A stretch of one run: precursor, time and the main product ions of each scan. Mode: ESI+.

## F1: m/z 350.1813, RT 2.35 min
mz,intensity
101.064,28
116.034,31
122.087,35
123.049,35
146.088,29
151.040,41
168.079,35
175.054,34
175.128,38
186.085,34
198.094,39
201.093,44
207.117,39
226.164,34
227.079,29
240.052,32
249.153,39
249.178,31
275.133,48
280.164,31
297.181,29
312.187,32
313.176,39
315.136,31
321.124,37
333.145,37
348.189,41
350.183,100

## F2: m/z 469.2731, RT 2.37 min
mz,intensity
86.094,6
99.048,6
110.078,6
131.084,6
139.052,6
162.094,6
175.104,6
182.101,7
197.128,6
215.146,7
223.140,10
241.140,22
242.148,9
245.139,7
251.123,100
252.130,21
253.132,7
281.096,9
284.151,7
297.051,7
327.190,6
357.437,7
425.148,10
449.232,6
467.144,12
467.204,8
467.716,8
469.272,6

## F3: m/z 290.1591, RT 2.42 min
mz,intensity
97.064,22
99.041,28
108.080,29
123.045,26
129.079,27
130.047,28
132.026,20
136.130,34
139.041,30
146.990,28
165.056,22
169.088,22
176.056,69
187.085,22
200.114,23
202.105,25
209.116,29
210.127,26
217.116,22
219.098,25
221.122,27
228.172,27
255.120,21
257.131,24
274.117,24
274.161,28
288.167,29
290.159,100

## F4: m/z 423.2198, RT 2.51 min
mz,intensity
106.028,50
110.070,21
123.080,26
125.045,23
167.112,21
180.990,23
193.082,21
209.064,25
221.114,22
223.129,21
225.147,24
233.178,21
236.182,24
237.107,21
246.124,25
250.077,50
251.076,21
257.166,21
268.084,31
275.077,22
280.164,92
302.049,21
317.139,31
326.165,34
370.139,29
405.216,47
421.199,24
423.224,100

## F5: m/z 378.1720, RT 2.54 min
mz,intensity
111.043,57
139.049,56
140.052,56
169.072,57
179.102,54
181.045,65
181.076,59
183.102,54
184.152,57
186.152,57
189.229,72
196.137,65
215.058,59
221.117,56
243.138,57
243.173,74
246.134,80
247.117,56
251.086,87
284.131,70
285.085,61
299.903,65
309.172,59
341.189,67
343.181,56
359.115,59
361.174,76
363.179,100

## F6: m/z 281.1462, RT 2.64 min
mz,intensity
99.046,6
101.062,6
111.043,7
120.079,10
125.089,7
139.055,8
140.052,8
143.102,8
160.052,8
166.094,7
177.066,13
179.074,9
190.087,6
193.128,7
207.096,6
220.099,8
226.128,8
232.066,9
239.143,9
245.145,7
251.137,7
262.117,6
263.132,13
264.099,8
265.145,8
272.165,8
274.074,8
281.146,100

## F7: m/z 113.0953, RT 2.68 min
mz,intensity
93.070,21
95.085,88
113.094,100

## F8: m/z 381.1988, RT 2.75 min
mz,intensity
98.050,5
103.074,6
121.042,7
123.064,4
125.085,6
133.093,5
135.077,5
139.052,9
146.105,4
147.118,4
149.103,4
165.072,5
165.090,6
173.070,5
177.108,5
215.140,7
219.104,4
249.080,5
260.045,7
291.044,4
345.145,5
345.183,11
346.192,5
363.192,21
364.193,15
366.191,4
379.180,8
381.202,100

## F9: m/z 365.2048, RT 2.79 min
mz,intensity
93.072,13
106.051,11
107.046,13
121.101,14
139.050,12
139.069,13
141.053,12
141.094,11
167.051,13
167.070,12
181.097,12
199.099,13
217.069,13
231.100,13
232.043,12
237.102,12
253.123,12
253.161,11
271.036,12
293.055,14
293.176,11
303.119,14
305.126,11
328.186,15
337.179,12
347.196,41
349.177,12
365.207,100

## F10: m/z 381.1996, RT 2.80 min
mz,intensity
83.048,6
121.040,7
137.061,7
143.104,7
145.081,6
157.093,6
163.075,6
165.129,7
181.049,6
181.086,7
189.090,8
248.140,14
265.141,6
288.133,7
289.165,6
297.192,6
305.126,6
327.134,10
335.222,6
345.147,13
345.185,12
346.152,8
346.184,8
363.157,9
363.191,25
364.169,7
379.193,8
381.201,100

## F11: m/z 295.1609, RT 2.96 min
mz,intensity
89.057,20
95.058,23
99.046,24
99.082,28
120.082,25
121.039,26
135.112,21
139.050,27
139.106,23
145.067,30
155.110,23
156.074,22
157.123,38
161.051,22
165.090,22
178.100,26
185.096,28
195.142,30
209.176,25
219.074,26
219.154,28
245.126,27
250.140,21
261.128,21
276.174,23
277.174,24
279.133,44
295.162,100

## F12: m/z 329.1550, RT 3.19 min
mz,intensity
97.062,5
98.060,6
109.119,5
113.101,5
119.048,4
121.040,5
147.118,5
149.137,6
155.107,7
161.059,5
161.104,7
165.135,5
175.114,7
182.058,6
185.096,5
185.145,5
207.116,5
207.150,5
234.119,6
241.145,5
255.069,5
255.104,5
259.194,5
299.129,6
302.083,6
311.132,7
311.162,5
329.157,100

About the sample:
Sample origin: Homo sapiens
Acquired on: maXis
Material: skin swab, chest
Time: Week 12
Clinical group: healthy
Method: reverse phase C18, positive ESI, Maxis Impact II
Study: Lululemon clothes study
